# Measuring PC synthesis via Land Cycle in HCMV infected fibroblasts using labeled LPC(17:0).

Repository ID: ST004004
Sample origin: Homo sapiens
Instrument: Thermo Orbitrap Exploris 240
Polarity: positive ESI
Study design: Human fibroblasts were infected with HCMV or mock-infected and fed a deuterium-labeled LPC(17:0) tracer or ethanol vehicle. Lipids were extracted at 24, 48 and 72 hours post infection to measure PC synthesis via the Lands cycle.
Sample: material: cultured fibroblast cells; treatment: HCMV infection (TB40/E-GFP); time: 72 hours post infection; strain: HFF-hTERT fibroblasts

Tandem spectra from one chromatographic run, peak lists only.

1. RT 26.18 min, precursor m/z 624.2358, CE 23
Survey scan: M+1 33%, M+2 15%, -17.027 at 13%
large, over 25% at m/z 84.0017, 187.8743, 202.0894, 302.2936, 454.8724.

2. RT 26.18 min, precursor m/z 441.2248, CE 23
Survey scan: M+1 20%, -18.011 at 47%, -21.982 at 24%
large, over 25% at m/z 441.2241.
medium, 5 to 25% at m/z 202.0893.
small, up to 5% at m/z 85.1125, 89.8860, 102.8675, 112.9713, 120.1106, 180.9556, 228.9612, 254.1409, 266.0981, 439.4530.

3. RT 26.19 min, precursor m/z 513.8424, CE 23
large, over 25% at m/z 191.1824, 230.7766, 286.7516.

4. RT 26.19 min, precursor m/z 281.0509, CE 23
large, over 25% at m/z 88.9782, 281.0516.
medium, 5 to 25% at m/z 51.9147, 252.9707.

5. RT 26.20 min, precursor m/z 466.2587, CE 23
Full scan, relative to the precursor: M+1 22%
large, over 25% at m/z 54.9723, 56.9709, 68.8853, 88.9783, 156.1957, 166.8447, 340.9150, 419.3375.

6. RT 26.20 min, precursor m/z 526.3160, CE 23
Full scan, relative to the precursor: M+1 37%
large, over 25% at m/z 61.9373, 132.9570, 167.1475, 172.1011, 309.9642, 436.9718, 464.0306, 496.4882, 516.2031.

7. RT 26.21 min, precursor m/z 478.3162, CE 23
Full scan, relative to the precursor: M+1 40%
large, over 25% at m/z 52.5318, 61.8055, 63.5779, 67.2086, 68.1179, 71.3570, 72.6427, 77.0529, 136.4758, 170.3132, 232.3692, 243.8799.

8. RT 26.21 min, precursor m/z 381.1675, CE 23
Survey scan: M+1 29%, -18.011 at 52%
large, over 25% at m/z 381.1669.
medium, 5 to 25% at m/z 163.9877, 190.0777, 227.2126, 228.9665, 252.7854, 268.0507, 276.9562, 298.7307, 327.3283, 352.7274.

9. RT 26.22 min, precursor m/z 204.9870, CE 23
large, over 25% at m/z 204.9868.
medium, 5 to 25% at m/z 56.0054, 75.9839, 88.9782, 129.9151, 172.1171, 198.2245.

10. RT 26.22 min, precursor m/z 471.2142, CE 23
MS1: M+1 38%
large, over 25% at m/z 228.9714, 471.2145.
medium, 5 to 25% at m/z 164.9218, 202.0893, 323.8720, 329.3969, 358.2024, 364.0774, 421.3302, 437.8524, 457.1777.

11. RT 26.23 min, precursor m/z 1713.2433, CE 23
large, over 25% at m/z 167.3500, 192.1628, 228.9645, 271.9745, 286.0845, 315.8833, 382.4758, 965.0840, 1045.0028, 1065.3569, 1146.8138, 1212.9419.

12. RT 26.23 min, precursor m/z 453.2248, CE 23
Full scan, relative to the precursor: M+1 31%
large, over 25% at m/z 64.9776, 88.9783, 114.8642, 202.0893, 224.9089, 228.9688, 337.2916, 404.3966, 453.2236.
medium, 5 to 25% at m/z 184.8926, 214.2130, 245.0524.

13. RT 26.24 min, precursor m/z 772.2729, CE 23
large, over 25% at m/z 80.9481, 111.0646, 202.0661, 228.9691, 406.7146, 548.6604, 595.0714.

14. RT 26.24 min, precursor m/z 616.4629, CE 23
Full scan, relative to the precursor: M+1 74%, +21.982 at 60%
large, over 25% at m/z 481.3612, 581.1387, 599.4315, 616.4632.

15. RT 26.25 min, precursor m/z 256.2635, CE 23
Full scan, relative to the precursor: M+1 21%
large, over 25% at m/z 256.2634.
small, up to 5% at m/z 228.9649.

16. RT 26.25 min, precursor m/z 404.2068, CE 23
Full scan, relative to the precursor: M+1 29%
large, over 25% at m/z 52.9395, 88.9782, 89.9312, 228.9617.

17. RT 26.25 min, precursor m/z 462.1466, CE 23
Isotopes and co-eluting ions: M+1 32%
large, over 25% at m/z 65.0224, 197.8631, 228.9691, 303.8022, 455.4344.

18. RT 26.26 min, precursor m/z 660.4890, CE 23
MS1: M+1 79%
large, over 25% at m/z 117.1532, 126.0620, 425.3397, 451.1506.

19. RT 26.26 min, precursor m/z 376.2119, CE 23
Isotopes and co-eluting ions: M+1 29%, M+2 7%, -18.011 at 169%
large, over 25% at m/z 58.0589, 156.9810, 202.0893, 334.1104.

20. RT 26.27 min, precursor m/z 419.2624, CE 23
large, over 25% at m/z 54.0605, 88.9778, 89.0340, 133.0826, 202.0894, 213.9652, 406.4554.

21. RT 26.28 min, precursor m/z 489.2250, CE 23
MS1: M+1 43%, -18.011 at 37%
large, over 25% at m/z 489.2248.
medium, 5 to 25% at m/z 202.0894, 228.9678.
small, up to 5% at m/z 61.9660, 190.8672, 261.2865, 340.6612, 448.1689, 483.4907.

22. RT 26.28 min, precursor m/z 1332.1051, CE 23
large, over 25% at m/z 164.9296, 166.0414, 176.7864, 202.0892, 228.9633, 275.8776, 569.8852, 604.3363, 1061.5707, 1320.9753.

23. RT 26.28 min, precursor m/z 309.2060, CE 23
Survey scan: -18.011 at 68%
large, over 25% at m/z 58.9538, 76.9826, 88.9782, 148.9512, 202.0893, 309.2049.

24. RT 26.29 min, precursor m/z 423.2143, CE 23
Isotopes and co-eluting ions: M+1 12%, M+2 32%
large, over 25% at m/z 423.2143.
medium, 5 to 25% at m/z 88.9780, 202.0893, 228.9629.
small, up to 5% at m/z 87.9523, 156.8571, 166.1542.

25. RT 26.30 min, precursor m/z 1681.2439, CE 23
large, over 25% at m/z 150.2250, 167.7318, 244.4376, 354.1699, 520.2172, 550.4191.

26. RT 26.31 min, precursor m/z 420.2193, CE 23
large, over 25% at m/z 97.1034, 121.9926, 123.9433, 206.7858, 339.9407.

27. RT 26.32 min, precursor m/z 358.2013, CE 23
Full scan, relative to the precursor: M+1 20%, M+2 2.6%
large, over 25% at m/z 69.9498, 94.0964, 98.0689, 154.1406, 155.8947, 177.8058, 189.0657, 202.0894, 254.2439.

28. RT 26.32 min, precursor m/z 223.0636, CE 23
large, over 25% at m/z 202.0893, 223.0640.
medium, 5 to 25% at m/z 59.9424.

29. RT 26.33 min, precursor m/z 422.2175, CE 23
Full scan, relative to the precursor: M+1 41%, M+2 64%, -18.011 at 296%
large, over 25% at m/z 139.8697, 202.0779, 203.0825.
medium, 5 to 25% at m/z 83.9050, 160.1576, 375.2076, 381.1362.

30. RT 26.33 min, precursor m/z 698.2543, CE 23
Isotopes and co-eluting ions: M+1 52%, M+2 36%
large, over 25% at m/z 88.9785, 202.0772.
medium, 5 to 25% at m/z 76.0801, 221.0864, 228.9662.

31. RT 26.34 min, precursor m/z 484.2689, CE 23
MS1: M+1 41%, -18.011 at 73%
large, over 25% at m/z 202.0778, 484.2740.
medium, 5 to 25% at m/z 51.9325, 109.0170, 183.8138, 320.0565.

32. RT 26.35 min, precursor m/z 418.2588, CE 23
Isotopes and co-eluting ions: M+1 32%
large, over 25% at m/z 202.0781.
medium, 5 to 25% at m/z 88.9781, 160.8407, 228.9704, 245.1137, 317.8446, 342.0696.

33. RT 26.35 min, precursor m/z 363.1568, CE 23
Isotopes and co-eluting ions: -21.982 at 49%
large, over 25% at m/z 202.0774, 363.1562.
medium, 5 to 25% at m/z 222.8493, 233.0548, 303.0019.

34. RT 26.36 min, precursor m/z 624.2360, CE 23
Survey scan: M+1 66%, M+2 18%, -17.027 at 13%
large, over 25% at m/z 202.0780, 228.9657.
medium, 5 to 25% at m/z 105.9570, 127.0311, 145.0163, 238.1660, 493.9720, 580.5510.

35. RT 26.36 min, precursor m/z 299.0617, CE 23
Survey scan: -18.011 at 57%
large, over 25% at m/z 202.0779, 225.1280.
medium, 5 to 25% at m/z 68.0123, 159.0673, 213.8601.

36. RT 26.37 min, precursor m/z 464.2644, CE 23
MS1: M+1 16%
large, over 25% at m/z 202.0781.
medium, 5 to 25% at m/z 110.0423, 155.1195, 181.1783, 347.8745, 459.8577.

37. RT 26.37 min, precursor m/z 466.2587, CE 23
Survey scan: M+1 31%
large, over 25% at m/z 50.7495, 63.3869, 66.6999, 66.9937, 67.0067, 95.7721, 123.8282, 181.5146, 252.0341, 288.5038.

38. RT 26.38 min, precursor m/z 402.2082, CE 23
large, over 25% at m/z 53.9093, 83.9899, 119.9558, 228.9683, 318.2069, 365.4234.

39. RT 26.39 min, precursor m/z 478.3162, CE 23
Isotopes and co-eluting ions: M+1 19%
large, over 25% at m/z 58.0866, 195.9663, 202.0893, 221.8961, 356.2640, 396.0674, 400.1720, 448.2028, 458.1218.

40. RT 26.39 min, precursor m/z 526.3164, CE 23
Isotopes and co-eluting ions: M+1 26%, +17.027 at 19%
large, over 25% at m/z 133.0860, 143.0625, 177.9279, 202.0894, 229.8927, 327.2016, 351.9518, 367.3361.

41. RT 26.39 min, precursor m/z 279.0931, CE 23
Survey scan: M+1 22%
large, over 25% at m/z 279.0928.
medium, 5 to 25% at m/z 135.0807, 139.1824, 202.0894, 228.9629, 228.9765.
small, up to 5% at m/z 176.0184.

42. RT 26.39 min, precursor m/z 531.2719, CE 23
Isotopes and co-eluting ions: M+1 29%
large, over 25% at m/z 531.2723.
medium, 5 to 25% at m/z 146.1039, 149.8322, 242.8816, 324.6864, 367.3448, 395.0544, 405.0570.

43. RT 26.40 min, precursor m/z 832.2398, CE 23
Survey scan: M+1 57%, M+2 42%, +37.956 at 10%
large, over 25% at m/z 355.0696.
medium, 5 to 25% at m/z 89.0587, 167.0557, 202.0892, 221.0843, 228.9646, 281.0510, 299.0616, 415.0370, 429.0880, 477.7838, 498.8493, 611.8696, 821.9572.

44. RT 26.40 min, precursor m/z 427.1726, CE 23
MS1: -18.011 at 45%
large, over 25% at m/z 427.1732.
medium, 5 to 25% at m/z 57.0874, 70.0671, 89.0234, 117.0062, 193.8949, 202.0892, 228.9631, 308.3306, 399.0549.

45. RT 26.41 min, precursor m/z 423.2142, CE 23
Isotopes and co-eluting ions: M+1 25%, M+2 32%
large, over 25% at m/z 122.9856, 202.0893, 228.9708, 235.1628, 240.8358.

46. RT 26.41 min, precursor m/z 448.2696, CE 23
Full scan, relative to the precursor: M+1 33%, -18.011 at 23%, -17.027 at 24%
large, over 25% at m/z 68.9912, 194.8510, 195.8611, 202.0659, 202.0893, 331.7517, 418.4601.

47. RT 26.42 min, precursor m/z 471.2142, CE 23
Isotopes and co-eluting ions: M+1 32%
large, over 25% at m/z 471.2136.
medium, 5 to 25% at m/z 202.0894, 228.9597, 254.1435, 311.2088.
small, up to 5% at m/z 59.0619, 106.0815, 229.2134, 288.7039, 310.7930.

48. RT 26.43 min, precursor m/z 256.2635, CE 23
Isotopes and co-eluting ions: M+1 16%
large, over 25% at m/z 256.2632.

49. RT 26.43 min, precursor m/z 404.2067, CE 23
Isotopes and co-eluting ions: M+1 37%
large, over 25% at m/z 51.9606, 52.0249, 80.9411, 126.1104, 189.2141, 228.9699.

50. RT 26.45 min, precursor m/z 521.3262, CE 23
large, over 25% at m/z 66.0607, 105.9113, 119.0359, 153.1794, 192.0036, 202.0658, 376.9094.

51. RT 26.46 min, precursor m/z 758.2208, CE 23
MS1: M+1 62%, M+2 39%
large, over 25% at m/z 281.0508, 299.0615, 355.0698, 359.0283, 415.0359, 429.0883, 503.1078.
medium, 5 to 25% at m/z 149.0450, 167.0557, 189.9288, 202.0892, 212.9689, 221.0852, 225.0429, 239.0953, 281.3024, 295.1024, 341.0176, 350.2584, 389.7409, 653.0187, 758.2193.

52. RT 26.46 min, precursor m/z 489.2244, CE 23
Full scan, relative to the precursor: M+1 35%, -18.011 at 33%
large, over 25% at m/z 489.2256.
small, up to 5% at m/z 89.0060, 97.8809, 181.9099, 182.8940, 202.0891, 228.9713, 241.2379, 253.8138, 260.9400, 280.7354.

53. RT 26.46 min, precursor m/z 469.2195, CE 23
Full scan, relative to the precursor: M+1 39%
large, over 25% at m/z 469.2205.
medium, 5 to 25% at m/z 60.0552, 130.9217, 146.9294, 161.1013, 455.5107.

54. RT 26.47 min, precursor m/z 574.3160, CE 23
large, over 25% at m/z 74.0323, 81.9353, 87.9374, 189.7715, 228.9614, 228.9745, 326.2365, 328.9856, 344.1726.

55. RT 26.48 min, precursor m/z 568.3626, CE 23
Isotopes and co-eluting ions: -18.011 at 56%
large, over 25% at m/z 82.9422, 90.9335, 219.8225, 473.9395.

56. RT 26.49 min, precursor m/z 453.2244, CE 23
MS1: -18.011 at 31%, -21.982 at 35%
large, over 25% at m/z 453.2246.
medium, 5 to 25% at m/z 112.0631, 135.1042, 202.0659, 228.9645, 232.8845, 271.3381, 296.2772.

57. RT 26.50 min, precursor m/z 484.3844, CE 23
large, over 25% at m/z 59.0221, 103.9848, 133.0861, 180.0396, 200.1598, 228.9595, 228.9729, 295.7464, 467.3596.

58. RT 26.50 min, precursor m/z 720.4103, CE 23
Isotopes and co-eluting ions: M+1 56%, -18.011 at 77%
large, over 25% at m/z 101.0260, 148.8454, 202.0892, 205.7928, 225.1717, 276.8973, 302.3204, 351.8441, 384.4332, 643.9565.

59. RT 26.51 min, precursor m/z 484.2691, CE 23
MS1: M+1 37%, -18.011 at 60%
large, over 25% at m/z 484.2746.
medium, 5 to 25% at m/z 89.0598, 133.0853, 134.8600, 228.9657, 467.3569.

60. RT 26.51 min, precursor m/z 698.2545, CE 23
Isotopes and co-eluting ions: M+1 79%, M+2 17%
large, over 25% at m/z 80.9479, 107.9670, 117.9064, 202.0894, 203.9022, 228.9680, 263.3209, 295.1028, 363.3401, 366.1716, 369.1209, 409.5019, 413.2887.
